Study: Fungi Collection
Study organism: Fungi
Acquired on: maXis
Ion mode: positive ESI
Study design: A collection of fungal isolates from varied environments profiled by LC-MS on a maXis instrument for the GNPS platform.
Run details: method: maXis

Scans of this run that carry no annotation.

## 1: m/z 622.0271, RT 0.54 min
(172.954, 8)
(188.917, 12)
(231.901, 9)
(232.928, 8)
(290.941, 9)
(302.295, 8)
(311.915, 11)
(351.956, 10)
(354.963, 8)
(382.982, 9)
(393.952, 14)
(393.982, 10)
(395.970, 10)
(415.967, 11)
(455.979, 9)
(457.972, 10)
(475.998, 12)
(478.005, 19)
(540.014, 20)
(540.985, 8)
(543.960, 9)
(622.033, 100)

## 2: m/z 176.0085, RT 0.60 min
(97.996, 68)
(98.991, 6)
(107.000, 83)
(107.998, 11)
(108.998, 4)
(116.006, 100)
(117.004, 15)
(125.011, 7)
(137.002, 56)
(137.998, 9)
(146.007, 51)
(147.005, 14)

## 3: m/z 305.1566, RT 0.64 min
(105.001, 5)
(146.994, 5)
(148.006, 8)
(150.951, 7)
(165.004, 13)
(217.092, 5)
(224.906, 7)
(225.005, 10)
(225.075, 5)
(227.009, 5)
(227.057, 5)
(245.058, 5)
(285.126, 5)
(303.168, 5)
(305.156, 100)

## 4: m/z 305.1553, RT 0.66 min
(105.000, 7)
(112.049, 7)
(119.006, 6)
(130.040, 7)
(146.982, 6)
(146.998, 7)
(148.982, 8)
(150.953, 7)
(165.084, 11)
(166.005, 6)
(176.034, 8)
(185.083, 8)
(186.959, 6)
(225.006, 18)
(226.120, 7)
(226.916, 9)
(228.013, 10)
(230.048, 6)
(241.045, 6)
(242.044, 5)
(245.075, 6)
(305.152, 100)

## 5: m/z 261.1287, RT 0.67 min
(101.004, 6)
(102.995, 9)
(116.001, 14)
(154.987, 6)
(165.049, 6)
(165.069, 16)
(165.884, 6)
(182.060, 6)
(183.048, 6)
(183.078, 10)
(184.039, 9)
(184.991, 7)
(185.076, 6)
(186.039, 6)
(190.019, 7)
(198.099, 6)
(213.042, 10)
(219.061, 10)
(221.168, 14)
(259.086, 6)
(259.112, 8)
(261.132, 100)

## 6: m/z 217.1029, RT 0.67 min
(90.986, 5)
(97.995, 21)
(107.000, 36)
(107.996, 4)
(116.005, 52)
(117.004, 9)
(125.011, 6)
(137.000, 77)
(137.999, 23)
(138.995, 7)
(140.009, 6)
(146.007, 100)
(147.003, 27)
(148.002, 6)
(176.008, 29)
(177.006, 5)

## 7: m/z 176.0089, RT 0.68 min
(97.996, 69)
(98.993, 6)
(107.002, 88)
(107.999, 15)
(108.997, 5)
(116.007, 100)
(117.004, 9)
(125.011, 10)
(137.002, 50)
(138.001, 9)
(146.009, 65)
(147.004, 8)
(174.055, 15)

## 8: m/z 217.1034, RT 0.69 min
(97.996, 22)
(107.001, 38)
(116.007, 29)
(117.005, 5)
(125.011, 4)
(137.002, 100)
(138.000, 14)
(146.008, 86)
(147.005, 19)
(148.005, 5)
(176.008, 17)
(177.008, 10)

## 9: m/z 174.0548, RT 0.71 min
(97.996, 68)
(98.985, 5)
(107.001, 100)
(116.006, 86)
(125.011, 8)
(130.066, 5)
(137.002, 55)
(146.007, 58)
(146.062, 14)
(174.053, 15)

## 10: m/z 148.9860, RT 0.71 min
(92.017, 5)
(109.023, 5)
(116.006, 8)
(120.078, 6)
(130.042, 6)
(134.098, 32)
(135.105, 100)
(136.105, 6)

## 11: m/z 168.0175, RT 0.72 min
(90.006, 13)
(91.005, 6)
(99.011, 26)
(100.009, 5)
(108.018, 43)
(109.017, 16)
(121.996, 5)
(129.013, 68)
(130.010, 19)
(131.006, 9)
(138.018, 100)
(139.016, 25)

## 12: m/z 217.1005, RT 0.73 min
(97.994, 24)
(99.988, 4)
(106.999, 31)
(107.995, 6)
(108.993, 4)
(116.004, 40)
(117.002, 7)
(137.000, 91)
(137.998, 18)
(138.997, 7)
(140.008, 6)
(146.007, 100)
(147.003, 18)
(148.001, 5)
(158.953, 4)
(176.006, 20)
(177.001, 6)
